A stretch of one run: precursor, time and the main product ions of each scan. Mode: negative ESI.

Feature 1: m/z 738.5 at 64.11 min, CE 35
279.2 <100> / 280.3 <14> / 476.1 <12> / 477.2 <3>

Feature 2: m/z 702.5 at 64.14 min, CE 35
267.2 <100> / 255.1 <26> / 268.2 <16> / 452.2 <16> / 256.2 <4>

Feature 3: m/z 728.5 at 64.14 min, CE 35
267.1 <100> / 281.2 <52> / 478.1 <17> / 268.2 <16> / 659.3 <9> / 282.2 <6> / 710.0 <5> / 479.2 <4> / 295.4 <4> / 464.3 <3> / 660.3 <3>

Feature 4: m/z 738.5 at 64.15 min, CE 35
279.2 <100> / 280.3 <15> / 476.2 <13>

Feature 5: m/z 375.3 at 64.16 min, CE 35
330.0 <100> / 330.7 <97> / 328.9 <82> / 359.0 <63> / 357.2 <54> / 358.1 <53> / 310.3 <32> / 306.6 <32> / 286.9 <27> / 331.5 <23> / 125.9 <23> / 233.0 <21> / 307.9 <14> / 332.6 <12> / 327.9 <12> / 211.8 <11> / 316.3 <11> / 250.0 <10> / 297.6 <10> / 254.1 <10> / 317.3 <10> / 291.0 <9>

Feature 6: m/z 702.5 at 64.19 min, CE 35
267.2 <100> / 255.2 <29> / 452.2 <16> / 268.2 <16> / 256.3 <5>

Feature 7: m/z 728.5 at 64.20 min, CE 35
267.2 <100> / 281.2 <50> / 478.2 <20> / 268.3 <16> / 659.2 <12> / 282.2 <8> / 710.2 <4> / 479.3 <4> / 464.1 <4> / 253.2 <3> / 660.3 <3> / 295.1 <3>

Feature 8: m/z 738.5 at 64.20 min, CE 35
279.2 <100> / 280.2 <16> / 476.2 <14> / 477.1 <4>

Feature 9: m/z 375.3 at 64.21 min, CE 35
328.8 <100> / 329.9 <92> / 357.9 <62> / 311.7 <46> / 359.0 <43> / 330.7 <36> / 331.8 <29> / 310.1 <22> / 327.6 <19> / 294.2 <19> / 232.9 <17> / 288.8 <17> / 307.4 <17> / 354.8 <16> / 306.7 <15> / 234.2 <15> / 218.9 <14> / 308.1 <14> / 334.0 <14> / 356.3 <14> / 290.3 <11> / 213.9 <11>

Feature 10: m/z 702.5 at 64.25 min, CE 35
267.1 <100> / 255.2 <33> / 268.2 <18> / 452.2 <15> / 256.2 <5>

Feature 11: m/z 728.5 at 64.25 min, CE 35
267.1 <100> / 281.1 <51> / 268.1 <16> / 478.2 <15> / 659.2 <11> / 282.3 <8> / 709.9 <4> / 660.1 <4> / 479.3 <4> / 464.2 <3> / 295.3 <3>

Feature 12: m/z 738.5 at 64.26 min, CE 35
279.2 <100> / 280.3 <22> / 476.1 <18> / 477.3 <4>

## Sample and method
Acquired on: Thermo Scientific LTQ FT
